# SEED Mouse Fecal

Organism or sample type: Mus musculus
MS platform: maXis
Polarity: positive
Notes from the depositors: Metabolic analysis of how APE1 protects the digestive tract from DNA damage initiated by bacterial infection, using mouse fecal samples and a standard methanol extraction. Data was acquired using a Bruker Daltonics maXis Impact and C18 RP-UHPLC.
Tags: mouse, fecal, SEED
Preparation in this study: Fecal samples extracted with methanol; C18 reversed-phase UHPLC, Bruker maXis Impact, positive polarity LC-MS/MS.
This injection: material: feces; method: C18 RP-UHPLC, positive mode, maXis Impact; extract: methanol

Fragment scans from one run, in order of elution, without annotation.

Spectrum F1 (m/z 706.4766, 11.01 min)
Ion m/z: 117.0896 197.0779 255.1176 329.1543 331.2072 380.2417 380.7464 389.2493 409.2625 409.7637 438.2832 447.2869 467.3028 467.8045 496.3240 505.3313 525.3454 525.8492 563.3712 621.4139 679.4518 706.4759
Rel. Int.: 1 1 1 1 1 1 1 1 2 1 1 1 1 1 1 1 1 1 1 1 1 100

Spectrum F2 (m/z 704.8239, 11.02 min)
Ion m/z: 117.0897 123.0413 137.0581 175.1311 186.1228 329.1552 351.2244 380.2426 389.2460 409.2632 438.2859 438.7845 447.2896 467.3028 467.8047 496.3253 496.8286 505.3323 525.3478 563.3729 621.4146 679.4531
Rel. Int.: 47 38 49 45 38 42 41 53 71 97 70 63 100 92 42 92 46 57 58 48 64 63

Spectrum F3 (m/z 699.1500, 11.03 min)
Ion m/z: 117.0909 123.0418 255.1214 351.2221 380.2443 389.2488 409.2629 409.7644 438.2846 438.7859 447.2912 467.3059 467.8084 496.3251 505.3323 525.3461 554.3677 563.3705 621.4123 679.4536 696.7092 697.6384
Rel. Int.: 45 39 35 34 69 53 89 52 89 49 70 100 45 92 44 77 45 34 37 41 36 33

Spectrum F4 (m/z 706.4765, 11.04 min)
Ion m/z: 123.0408 175.1316 329.1562 351.2218 380.2427 389.2464 409.2621 409.7659 438.2846 438.7856 447.2901 467.3044 467.8066 496.3271 496.8281 505.3302 525.3485 554.3667 563.3727 621.4160 679.4543 706.4761
Rel. Int.: 1 1 1 1 1 1 1 1 2 1 1 2 1 1 1 1 1 1 1 1 1 100

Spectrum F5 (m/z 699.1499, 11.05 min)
Ion m/z: 117.0904 123.0416 175.1329 181.0824 351.2194 380.2425 389.2470 409.2635 409.7657 438.2838 438.7862 447.2903 467.3039 467.8085 496.3264 496.8284 505.3303 525.3467 525.8453 554.3658 563.3732 697.6366
Rel. Int.: 42 32 29 27 36 63 61 77 42 100 43 58 96 33 58 31 27 44 28 47 29 37

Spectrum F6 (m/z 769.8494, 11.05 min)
Ion m/z: 123.0416 137.0575 175.1316 181.0832 197.0783 209.0767 211.0929 223.0960 253.1010 255.1184 329.1496 369.1842 409.2611 417.2605 475.2982 496.3265 504.3227 505.3307 562.3615 706.4796 767.3609 769.8494
Rel. Int.: 2 1 1 1 1 1 1 1 1 1 1 1 1 1 1 1 1 1 1 1 1 100

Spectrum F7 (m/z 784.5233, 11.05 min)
Ion m/z: 123.0412 137.0554 181.0812 197.0764 209.0758 211.0921 237.1087 251.1252 255.1201 293.1691 309.1641 311.1431 380.2424 385.1824 387.1971 399.1977 403.1892 409.2147 443.2199 447.2862 497.3059 784.5239
Rel. Int.: 4 1 2 2 1 1 1 1 1 1 1 1 1 1 1 1 1 1 1 1 1 100

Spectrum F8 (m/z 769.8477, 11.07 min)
Ion m/z: 123.0410 137.0579 179.0658 181.0827 193.0807 195.0994 197.0751 209.0774 211.0938 223.0923 237.1090 267.1169 385.1799 387.1963 389.2440 403.1898 438.2851 475.3037 706.4814 767.3739 767.6282 769.8480
Rel. Int.: 3 1 1 1 1 1 2 1 1 1 1 1 1 1 1 1 1 1 1 1 1 100

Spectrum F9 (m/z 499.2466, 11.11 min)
Ion m/z: 121.0613 123.0411 137.0563 179.0672 179.1030 181.0827 183.0619 193.0820 195.0988 197.0780 209.0791 223.0928 235.1292 237.1079 251.1218 253.1027 255.1190 267.1161 269.1328 295.1507 497.2418 499.2511
Rel. Int.: 32 100 58 38 27 74 26 46 42 31 35 34 42 51 27 47 60 41 28 34 26 30

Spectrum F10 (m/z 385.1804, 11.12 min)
Ion m/z: 121.0608 123.0415 125.0203 137.0561 138.0630 139.0716 163.0709 164.0813 179.0663 179.1047 181.0839 183.0614 193.0842 195.0983 197.0771 223.0898 237.1073 239.0903 253.1048 255.1184 311.1428 383.1965
Rel. Int.: 30 84 14 25 9 8 8 10 22 8 30 37 13 18 29 16 17 9 19 100 8 10

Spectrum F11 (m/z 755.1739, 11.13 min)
Ion m/z: 123.0411 137.0577 179.0679 181.0816 193.0838 197.0788 209.0775 211.0940 223.0931 237.1073 255.1171 267.1223 329.1532 424.2685 453.2882 496.3282 706.1525 706.4772 706.8096 707.1459 753.3785 755.1742
Rel. Int.: 2 1 1 2 1 1 1 1 1 1 1 1 1 1 1 1 1 1 1 1 1 100

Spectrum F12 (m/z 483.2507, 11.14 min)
Ion m/z: 123.0407 137.0561 163.0712 165.0530 179.0669 181.0814 193.0822 195.0987 209.0783 211.0924 221.1124 223.0920 235.1284 237.1071 251.1247 253.1002 255.1181 293.1355 295.1494 309.1659 481.2442 483.2461
Rel. Int.: 100 33 22 19 22 45 31 29 52 18 28 37 37 70 29 22 34 18 26 22 36 26

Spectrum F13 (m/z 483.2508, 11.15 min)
Ion m/z: 121.0610 123.0417 137.0565 177.0881 179.0668 181.0828 183.0625 193.0824 195.0964 197.0776 207.0984 209.0774 221.1150 223.0912 235.1302 237.1081 251.1248 255.1198 295.1497 351.1774 481.2371 483.2524
Rel. Int.: 21 100 58 24 28 57 35 28 46 28 23 44 36 31 23 58 32 37 37 23 32 28

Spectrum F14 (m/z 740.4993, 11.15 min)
Ion m/z: 123.0409 137.0549 181.0833 193.0827 195.0986 197.0770 209.0789 211.0916 221.1127 237.1082 251.1227 255.1183 267.1195 271.1131 329.1536 341.1563 403.1907 409.2627 415.1915 431.2829 737.5028 740.4991
Rel. Int.: 3 3 2 1 1 3 2 2 1 2 1 3 1 1 2 1 2 1 1 2 1 100

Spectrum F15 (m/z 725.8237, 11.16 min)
Ion m/z: 123.0419 137.0566 181.0845 193.0823 195.0990 197.0775 209.0782 211.0941 253.1041 329.1548 389.2461 447.2956 467.3052 496.3278 685.4315 686.4318 687.4373 706.1439 722.2176 722.4671 722.7202 725.8229
Rel. Int.: 3 2 3 2 2 2 2 2 2 2 2 2 2 2 10 6 2 2 2 2 2 100

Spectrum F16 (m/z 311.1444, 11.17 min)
Ion m/z: 95.0453 121.0609 123.0406 137.0570 138.0683 139.0717 165.0529 179.0663 181.0833 183.0611 195.0991 207.0987 221.1125 223.0964 237.1078 251.0864 251.1226 253.1028 253.1366 309.1275 309.1629 311.1491
Rel. Int.: 7 9 44 9 8 6 6 9 100 28 8 9 9 10 29 10 13 13 14 29 22 21

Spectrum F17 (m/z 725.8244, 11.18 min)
Ion m/z: 117.0903 123.0419 137.0569 181.0811 193.0819 197.0782 237.1067 255.1196 311.1434 329.1529 369.1870 389.2497 409.2617 438.2850 447.2918 467.3036 563.3743 621.4172 685.4297 686.4283 722.2164 725.8233
Rel. Int.: 1 2 1 1 1 1 1 1 1 1 1 1 2 2 1 1 1 1 5 2 1 100

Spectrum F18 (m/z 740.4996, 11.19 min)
Ion m/z: 123.0414 137.0557 175.1340 181.0818 195.0978 197.0777 209.0774 237.1089 253.1045 255.1192 267.1205 269.1344 295.1496 329.1550 341.1541 385.1781 409.2620 467.3039 489.3173 737.3677 737.4938 740.4988
Rel. Int.: 3 2 1 2 1 3 1 1 1 2 1 1 1 1 1 1 1 1 1 1 1 100

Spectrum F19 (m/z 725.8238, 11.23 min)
Ion m/z: 117.0914 123.0406 197.0753 237.1086 255.1198 380.2425 389.2499 409.2646 409.7657 438.2856 447.2903 467.3060 496.3273 505.3296 554.3679 563.3698 621.4153 679.4540 685.4315 686.4338 722.2209 725.8237
Rel. Int.: 1 1 1 1 1 1 1 2 1 2 1 1 1 1 1 1 1 1 2 1 1 100

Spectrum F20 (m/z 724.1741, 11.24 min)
Ion m/z: 123.0408 137.0568 181.0827 351.2228 380.2451 389.2482 409.2642 409.7662 438.2843 438.7855 447.2914 467.3052 496.3252 496.8274 505.3319 525.3466 554.3657 563.3751 621.4144 679.4537 685.4278 686.4326
Rel. Int.: 46 31 29 33 47 46 53 47 83 31 71 64 46 44 42 59 36 38 36 38 100 41

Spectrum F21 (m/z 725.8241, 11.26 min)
Ion m/z: 123.0409 186.1230 380.2453 389.2495 409.2634 438.2831 438.7886 447.2908 467.3033 467.8071 496.3268 496.8276 505.3283 525.3445 525.8488 554.3633 563.3700 621.4141 679.4578 685.4318 686.4390 725.8239
Rel. Int.: 1 1 1 1 1 1 1 1 2 1 1 1 1 1 1 1 1 1 1 2 1 100

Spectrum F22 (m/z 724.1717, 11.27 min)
Ion m/z: 123.0414 186.1220 197.0763 329.1580 371.2354 380.2422 389.2458 409.2646 438.2816 438.7870 447.2873 467.3050 467.8076 496.3239 505.3303 525.3458 554.3666 563.3719 583.3860 621.4167 679.4563 685.4300
Rel. Int.: 42 41 35 34 37 54 55 81 91 47 70 70 56 80 55 77 43 47 44 42 55 100

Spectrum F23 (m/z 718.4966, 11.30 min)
Ion m/z: 117.0908 123.0420 195.0964 255.1193 329.1561 380.2442 389.2479 409.2639 409.7650 438.2838 438.7877 447.2896 467.3038 467.8079 496.3290 496.8274 505.3290 525.3465 525.8463 554.3687 621.4150 679.4554
Rel. Int.: 32 42 28 29 36 59 46 100 31 99 35 47 85 33 66 36 30 78 32 38 27 41

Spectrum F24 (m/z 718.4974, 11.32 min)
Ion m/z: 117.0901 123.0409 181.0814 197.0778 329.1551 351.2208 380.2421 389.2480 409.2646 409.7668 438.2840 438.7867 447.2899 467.3058 467.8077 496.3251 496.8231 505.3315 525.3448 525.8488 554.3682 583.3886
Rel. Int.: 35 62 35 48 36 38 76 59 100 43 94 36 50 91 31 73 34 39 61 36 42 35

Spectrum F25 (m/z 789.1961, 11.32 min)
Ion m/z: 123.0419 181.0820 193.0837 195.0986 197.0781 209.0775 211.0955 237.1084 255.1184 269.1333 295.1506 311.1453 329.1566 369.1894 387.1991 389.2380 403.1909 459.2196 725.8230 787.3841 787.6472 789.1966
Rel. Int.: 4 2 1 2 2 2 1 2 2 1 1 1 1 1 1 1 1 1 1 1 1 100

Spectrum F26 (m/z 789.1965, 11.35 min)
Ion m/z: 123.0410 137.0578 181.0844 195.0989 197.0773 209.0778 211.0909 223.0928 237.1082 251.1239 255.1178 267.1213 311.1449 325.1588 329.1557 385.1755 387.1910 397.1860 467.3038 787.3945 787.6394 789.1969
Rel. Int.: 3 2 1 1 2 2 1 1 1 1 2 2 1 1 1 1 1 1 1 2 1 100

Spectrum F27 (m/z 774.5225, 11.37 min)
Ion m/z: 123.0410 137.0561 181.0821 193.0827 195.0982 197.0771 209.0782 211.0927 251.1238 255.1203 267.1192 295.1477 329.1577 385.1796 387.1983 397.1773 725.4915 725.8243 726.1553 726.5013 771.3644 774.5215
Rel. Int.: 3 2 2 1 2 2 2 1 1 2 1 1 2 2 1 1 2 3 2 1 1 100

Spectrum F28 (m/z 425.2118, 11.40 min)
Ion m/z: 123.0414 137.0564 177.0880 179.0687 181.0836 183.0609 193.0837 195.0972 209.0781 221.1146 223.0938 235.1310 237.1084 251.1234 255.1206 267.1185 277.1394 293.1311 295.1501 423.1948 423.2347 425.2130
Rel. Int.: 100 30 28 26 46 24 47 37 51 39 31 23 50 32 22 36 18 21 34 18 31 38

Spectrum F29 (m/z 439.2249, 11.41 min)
Ion m/z: 123.0417 137.0577 165.0525 177.0885 181.0833 183.0622 193.0828 195.0985 197.0773 209.0773 221.1149 223.0930 235.1298 237.1091 249.1097 251.1252 253.1036 255.1167 267.1180 295.1481 437.2153 439.2280
Rel. Int.: 100 34 28 30 63 22 68 22 25 50 21 21 37 58 20 55 23 30 39 26 30 34

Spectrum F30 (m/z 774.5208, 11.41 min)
Ion m/z: 123.0415 137.0567 181.0835 193.0827 197.0770 209.0788 223.0959 251.1263 255.1180 267.1187 329.1596 369.1886 385.1785 387.1944 397.1803 425.2141 443.2155 725.4957 725.8248 726.1571 771.3992 774.5217
Rel. Int.: 4 2 2 1 2 2 1 1 3 1 2 1 1 1 1 1 1 1 1 1 2 100

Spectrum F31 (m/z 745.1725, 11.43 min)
Ion m/z: 123.0410 137.0562 181.0826 183.0604 195.0965 197.0777 209.0786 211.0899 237.1085 253.1036 255.1169 311.1425 329.1582 385.1824 409.2625 425.2115 438.2874 467.3076 496.3206 505.3349 725.4860 745.1725
Rel. Int.: 3 2 1 1 1 3 2 1 1 1 2 1 2 1 2 1 2 1 2 1 1 100

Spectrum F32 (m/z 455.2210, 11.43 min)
Ion m/z: 123.0411 137.0579 138.0647 165.0522 179.0670 179.1044 181.0839 183.0630 193.0829 195.0984 197.0772 209.0768 210.0826 223.0922 235.1282 237.1080 255.1213 265.1029 267.1222 269.1317 295.1487 323.1484
Rel. Int.: 100 38 22 26 23 29 52 34 51 29 52 63 21 30 29 28 44 30 42 25 24 22

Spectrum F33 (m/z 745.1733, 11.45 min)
Ion m/z: 117.0901 123.0418 137.0583 181.0820 195.0994 197.0779 211.0929 223.0950 253.1013 255.1200 329.1532 385.1836 387.1965 409.2621 438.2852 447.2924 467.3056 467.8111 496.3265 505.3354 737.4991 745.1732
Rel. Int.: 1 2 1 2 1 1 1 1 1 2 1 1 1 1 2 1 1 1 1 1 1 100

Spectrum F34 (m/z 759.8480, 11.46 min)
Ion m/z: 123.0409 137.0569 181.0821 195.0977 197.0766 209.0784 211.0926 223.0953 237.1095 251.1252 255.1218 267.1197 269.1384 311.1418 325.1629 329.1553 369.1875 385.1800 403.1941 443.2217 757.3748 759.8475
Rel. Int.: 2 3 2 2 3 2 1 1 2 1 2 2 1 1 1 2 1 2 2 1 1 100

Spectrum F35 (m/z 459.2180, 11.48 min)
Ion m/z: 123.0414 137.0565 138.0640 163.0725 179.0679 181.0829 183.0623 193.0820 197.0772 209.0794 211.0946 223.0933 235.1291 237.1085 237.1424 251.1252 253.1015 255.1194 267.1184 269.1325 457.2355 457.3226
Rel. Int.: 100 47 18 17 21 41 53 23 44 30 24 24 20 28 17 18 22 86 22 21 20 21

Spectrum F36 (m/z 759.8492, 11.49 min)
Ion m/z: 123.0423 137.0570 179.0675 181.0844 197.0777 209.0768 211.0938 223.0944 255.1182 269.1347 311.1431 323.1415 329.1563 369.1832 385.1852 387.1949 399.2012 403.1881 425.2119 438.2841 757.3668 759.8475
Rel. Int.: 3 2 1 2 3 2 2 1 2 1 1 1 2 1 1 2 1 1 1 1 1 100

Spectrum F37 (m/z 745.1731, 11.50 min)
Ion m/z: 117.0900 123.0411 137.0577 197.0778 255.1190 329.1579 380.2442 389.2471 409.2641 409.7672 438.2848 447.2893 467.3067 467.8080 496.3254 496.8255 505.3317 525.3482 554.3699 563.3793 737.4946 745.1725
Rel. Int.: 1 1 1 1 1 1 1 1 1 1 2 1 2 1 1 1 1 1 1 1 1 100

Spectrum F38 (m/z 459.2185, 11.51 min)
Ion m/z: 121.0604 123.0414 137.0559 165.0508 177.0895 179.0683 179.1036 181.0827 183.0636 193.0826 195.0993 197.0772 209.0771 211.0919 237.1084 251.1218 253.1012 253.1370 255.1193 269.1342 457.2404 457.3394
Rel. Int.: 25 77 47 22 18 19 18 41 43 29 33 38 35 20 33 18 21 20 100 26 30 29

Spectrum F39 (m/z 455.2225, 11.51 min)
Ion m/z: 121.0608 123.0415 137.0575 179.0659 181.0828 183.0641 193.0832 195.0981 197.0768 209.0779 211.0936 223.0950 237.1091 249.1077 251.1246 255.1197 267.1215 295.1513 325.1601 453.2072 453.2396 455.2210
Rel. Int.: 21 100 43 40 38 36 46 20 54 64 21 39 38 20 19 24 36 19 20 25 29 31

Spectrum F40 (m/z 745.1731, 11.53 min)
Ion m/z: 123.0410 137.0575 195.0976 197.0781 351.2253 380.2434 389.2479 409.2661 438.2845 438.7878 447.2909 467.3064 467.8068 496.3273 496.8299 505.3306 525.3470 525.8489 554.3671 737.5036 738.5005 745.1731
Rel. Int.: 1 1 1 1 1 1 1 1 1 1 1 1 1 1 1 1 1 1 1 1 1 100

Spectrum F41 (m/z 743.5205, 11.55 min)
Ion m/z: 123.0411 186.1225 255.1177 351.2231 380.2429 389.2481 409.2667 409.7715 438.2862 438.7880 447.2881 467.3068 467.8115 496.3297 496.8269 505.3288 525.3519 563.3729 621.4232 679.4557 737.5010 740.4923
Rel. Int.: 61 44 45 46 66 58 69 39 100 40 55 97 45 58 40 45 74 42 42 47 53 44

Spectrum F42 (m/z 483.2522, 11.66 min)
Ion m/z: 121.0612 123.0412 137.0569 177.0880 181.0841 183.0640 193.0839 195.1004 197.0789 207.0979 209.0778 221.1157 223.0942 235.1305 237.1101 251.1242 255.1210 279.1539 293.1372 295.1530 481.2386 483.2509
Rel. Int.: 30 100 36 30 64 30 40 28 35 25 54 31 38 43 30 28 45 23 29 31 43 41

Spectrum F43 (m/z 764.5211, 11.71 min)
Ion m/z: 123.0424 137.0575 181.0833 193.0825 195.1003 197.0779 209.0766 237.1097 255.1210 269.1359 313.1635 329.1574 401.1761 403.1958 409.2631 438.2842 467.3106 467.8105 525.3499 761.9962 762.4999 764.5217
Rel. Int.: 2 1 2 1 2 2 1 1 2 1 1 2 1 2 2 2 1 1 2 1 1 100

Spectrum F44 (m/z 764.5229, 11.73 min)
Ion m/z: 123.0417 137.0582 181.0829 197.0799 209.0790 255.1193 329.1579 380.2445 385.1810 387.2018 389.2531 403.1943 409.2650 438.2883 438.7857 447.2912 467.3046 496.3250 525.3505 554.3698 737.5056 764.5222
Rel. Int.: 1 1 1 1 1 1 1 1 1 1 1 1 1 1 1 1 1 1 1 1 1 100

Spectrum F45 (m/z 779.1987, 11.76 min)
Ion m/z: 123.0419 137.0571 179.0697 181.0845 195.1001 197.0785 207.0982 209.0771 211.0947 237.1077 255.1202 267.1181 311.1462 329.1552 341.1594 385.1866 403.1966 415.1930 443.2243 777.3904 777.5168 779.1992
Rel. Int.: 4 3 2 2 2 2 2 2 2 2 3 2 2 2 2 2 3 2 2 2 3 100

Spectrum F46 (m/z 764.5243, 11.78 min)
Ion m/z: 123.0415 137.0584 181.0835 197.0796 255.1216 329.1624 380.2482 389.2518 403.1938 409.2654 438.2903 447.2951 467.3091 467.8118 496.3287 496.8304 525.3553 554.3713 583.3922 679.4600 737.4980 764.5243
Rel. Int.: 1 1 1 1 1 1 1 1 1 1 1 1 2 1 1 1 1 1 1 1 1 100

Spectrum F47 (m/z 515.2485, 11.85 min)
Ion m/z: 123.0421 137.0582 165.0535 179.1069 181.0835 183.0622 193.0837 195.0998 197.0788 211.0949 223.0930 237.1113 251.1262 253.1419 255.1217 256.2626 267.1183 269.1374 295.1538 311.1458 513.2612 513.5024
Rel. Int.: 100 36 22 25 59 22 27 45 51 30 34 44 28 23 46 27 43 23 34 27 26 23

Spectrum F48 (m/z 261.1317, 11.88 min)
Ion m/z: 165.1156 261.1325
Rel. Int.: 5 100

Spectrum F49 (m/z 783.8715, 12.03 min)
Ion m/z: 123.0412 137.0572 181.0854 195.1008 197.0801 211.0959 223.0961 237.1091 253.1062 255.1215 267.1208 271.1160 295.1516 380.2461 385.1818 403.1922 409.2658 447.2980 467.3077 554.3751 781.3806 783.8713
Rel. Int.: 2 1 2 1 2 1 1 2 2 1 1 2 1 1 1 1 2 1 3 1 1 100

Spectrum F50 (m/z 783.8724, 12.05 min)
Ion m/z: 123.0408 137.0585 181.0838 195.1005 197.0799 237.1119 255.1224 271.1136 329.1577 369.1881 385.1811 403.1947 409.2695 425.2172 438.2900 443.2275 467.3044 496.8312 525.3492 554.3704 764.5283 783.8723
Rel. Int.: 2 2 2 1 2 2 2 1 1 1 1 1 2 1 1 1 1 1 1 1 1 100

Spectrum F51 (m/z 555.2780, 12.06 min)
Ion m/z: 123.0426 137.0587 163.0742 177.0904 179.0671 181.0848 193.0831 195.0996 197.0786 209.0778 221.1170 223.0956 237.1113 251.1248 255.1201 267.1223 295.1523 309.1639 311.1459 552.6361 553.2971 555.2797
Rel. Int.: 100 43 25 24 25 73 24 39 37 34 28 25 39 33 29 25 25 29 23 37 28 25

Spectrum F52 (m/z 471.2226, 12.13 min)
Ion m/z: 121.0619 123.0424 137.0575 165.0516 179.0717 181.0836 193.0837 195.0998 197.0798 209.0798 211.0948 221.1171 223.0952 237.1120 239.0871 249.1108 255.1216 267.1202 281.1337 325.1643 383.2049 469.2475
Rel. Int.: 19 100 33 22 16 58 32 34 21 82 26 17 35 19 22 16 19 41 28 21 16 19
